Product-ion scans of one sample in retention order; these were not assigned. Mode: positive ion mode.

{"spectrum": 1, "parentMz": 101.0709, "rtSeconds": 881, "mzs": [88.001, 88.013, 89.002, 98.008, 98.080, 99.006, 101.071], "intensities": [247, 247, 403, 2842, 240, 1484, 10000]}

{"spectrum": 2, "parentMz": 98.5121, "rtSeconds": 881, "mzs": [87.005, 88.005, 90.003, 92.951, 96.008, 96.938, 97.010], "intensities": [3777, 4028, 1083, 722, 6084, 889, 10000]}

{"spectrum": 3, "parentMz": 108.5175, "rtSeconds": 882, "mzs": [77.000, 78.001, 85.006, 85.922, 86.008, 87.005, 90.904, 91.963, 95.010, 96.009, 97.010, 98.014, 98.947, 99.013, 103.957, 106.016], "intensities": [418, 1307, 797, 484, 1569, 5728, 327, 418, 497, 4314, 340, 10000, 353, 732, 288, 732]}

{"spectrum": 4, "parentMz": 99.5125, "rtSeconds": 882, "mzs": [79.002, 87.005, 88.005, 89.002, 92.949, 96.009, 97.010, 98.008], "intensities": [472, 3318, 2590, 800, 315, 2174, 10000, 1484]}

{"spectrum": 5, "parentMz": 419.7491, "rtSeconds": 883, "mzs": [86.095, 125.001, 134.990, 163.015, 179.012, 184.072, 189.007, 191.003, 225.041, 256.005, 358.172, 359.165, 360.163, 361.167, 363.161, 376.193, 389.254, 419.751], "intensities": [4224, 2522, 1366, 4265, 2374, 6367, 1891, 1407, 2247, 2164, 4539, 10000, 3677, 3677, 2627, 1449, 1407, 1617]}

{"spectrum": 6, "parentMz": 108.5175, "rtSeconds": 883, "mzs": [78.000, 86.007, 87.004, 88.001, 89.010, 90.951, 95.011, 95.976, 96.010, 97.009, 98.014, 99.015, 100.012, 103.021, 103.985, 104.016, 105.020, 106.017], "intensities": [613, 1348, 6191, 418, 530, 307, 3616, 334, 6646, 939, 10000, 623, 483, 483, 325, 353, 344, 1245]}

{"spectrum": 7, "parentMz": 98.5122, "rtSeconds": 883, "mzs": [77.999, 78.999, 86.007, 87.004, 88.005, 90.948, 93.967, 95.014, 96.009, 97.009], "intensities": [756, 673, 294, 5674, 1772, 368, 236, 466, 5830, 10000]}

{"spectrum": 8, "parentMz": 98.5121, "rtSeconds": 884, "mzs": [74.940, 77.998, 78.999, 86.007, 87.004, 88.004, 88.108, 90.947, 92.948, 95.012, 96.009, 97.010], "intensities": [203, 1252, 530, 317, 10000, 2900, 213, 659, 253, 891, 9648, 9448]}

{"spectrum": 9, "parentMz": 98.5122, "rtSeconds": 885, "mzs": [77.951, 77.998, 79.000, 86.008, 87.004, 88.005, 90.008, 90.948, 92.946, 95.011, 96.009, 97.010], "intensities": [281, 1019, 220, 803, 7080, 1230, 311, 561, 268, 371, 10000, 6240]}

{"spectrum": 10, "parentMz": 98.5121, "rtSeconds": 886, "mzs": [74.935, 78.000, 83.000, 86.006, 87.004, 88.004, 88.022, 90.946, 95.010, 96.009, 97.010], "intensities": [222, 671, 269, 512, 10000, 1289, 269, 423, 581, 9058, 6133]}

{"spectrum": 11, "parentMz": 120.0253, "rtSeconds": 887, "mzs": [78.929, 88.006, 96.942, 97.014, 97.990, 101.960, 105.013, 107.013, 108.014, 108.034, 110.913, 111.021, 111.963, 113.964, 114.975, 117.979, 118.030], "intensities": [1406, 5372, 1736, 10000, 1736, 1323, 2480, 3224, 4796, 2232, 1571, 3224, 3969, 7439, 2149, 1406, 4546]}

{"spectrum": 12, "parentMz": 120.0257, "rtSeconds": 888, "mzs": [78.930, 79.019, 92.901, 95.945, 96.009, 98.007, 106.017, 106.033, 108.016, 109.027, 109.942, 113.960], "intensities": [5236, 9757, 4049, 5000, 5476, 6430, 4761, 7618, 7618, 10000, 5476, 4049]}

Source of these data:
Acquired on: maXis
Run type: pooled QC
Project: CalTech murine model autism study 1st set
